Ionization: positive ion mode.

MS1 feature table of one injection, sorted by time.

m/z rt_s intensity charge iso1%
100.508 177 8.1e0 - -
128.955 177 3.5e1 - -
140.998 177 7.1e0 - -
156.975 177 5.1e0 - -
182.982 178 2.1e1 - -
229.162 178 1.2e1 - -
193.942 178 5.1e0 - -
112.019 179 1.4e1 - -
186.961 180 2.2e1 - -
158.007 182 1.2e1 - -
102.095 182 2.8e1 - -
130.970 183 3.8e1 - -
201.014 183 1.7e1 - -
100.507 183 9.8e0 - -
130.004 183 7.6e0 - -
117.939 183 6.9e0 - -
153.130 184 5.1e0 - -
128.955 184 3.6e1 - -
169.978 184 8.1e0 - -
201.010 185 2.2e1 - -
111.021 186 3.0e1 - -
111.978 186 1.3e1 - -
107.070 186 6.1e0 - -
116.067 186 5.4e0 - -
102.092 187 2.2e1 - -
185.986 187 1.9e1 - -
229.159 188 3.3e1 - -
159.972 188 1.0e1 - -
702.156 188 6.1e0 - -
100.513 189 1.3e1 - -
223.990 190 5.1e0 - -
596.128 190 7.1e0 - -
184.988 190 6.1e0 - -
111.528 190 5.1e0 - -
700.143 191 1.6e1 - -
142.959 191 9.5e0 - -
102.096 191 2.8e1 - -
186.966 191 2.6e1 - -
166.092 192 8.1e0 - -
258.893 192 7.1e0 - -
130.069 192 1.0e1 - -
140.053 194 1.8e1 - -
562.257 196 3.7e1 - -
145.938 196 1.9e1 - -
112.014 196 1.5e1 - -
111.021 197 3.3e1 - -
494.173 197 1.6e1 - -
112.954 197 8.0e0 - -
339.097 198 3.1e1 - -
295.120 199 9.2e0 - -
110.022 200 9.9e0 - -
265.158 200 2.0e1 - -
581.156 202 1.7e1 - -
139.967 202 1.1e1 - -
130.014 203 5.4e0 - -
182.991 203 2.2e1 - -
116.068 204 5.1e0 - -
600.173 204 1.0e1 - -
158.008 204 9.1e0 - -
110.019 204 8.1e0 - -
156.001 205 9.1e0 - -
186.962 205 3.1e1 - -
114.976 205 8.7e0 - -
202.023 206 4.6e0 - -
130.970 206 3.3e1 - -
201.012 206 2.3e1 - -
107.072 206 6.1e0 - -
117.949 206 5.1e0 - -
140.964 207 5.1e0 - -
128.954 208 4.1e1 - -
693.075 208 3.9e1 - -
115.966 208 1.1e1 - -
100.012 208 8.1e0 - -
130.007 209 6.1e0 - -
185.985 210 2.4e1 - -
111.987 210 1.6e1 - -
112.019 211 1.6e1 - -
110.021 211 1.3e1 - -
114.974 211 1.2e1 - -
100.514 211 1.0e1 - -
241.884 211 7.1e0 - -
379.085 213 1.4e1 - -
334.046 214 3.7e1 - -
112.016 215 1.0e1 - -
318.040 216 1.4e1 - -
625.110 216 5.1e0 - -
680.068 216 4.0e1 1 46
634.564 216 2.4e1 - -
544.028 216 1.0e1 - -
614.138 217 3.3e1 - -
102.095 219 2.8e1 - -
130.161 219 1.8e1 - -
728.228 219 1.4e1 - -
437.175 219 1.4e1 - -
158.007 219 1.3e1 - -
184.991 219 8.2e0 - -
126.963 219 8.1e0 - -
142.964 220 7.1e0 - -
102.092 221 2.5e1 - -
115.967 221 1.0e1 - -
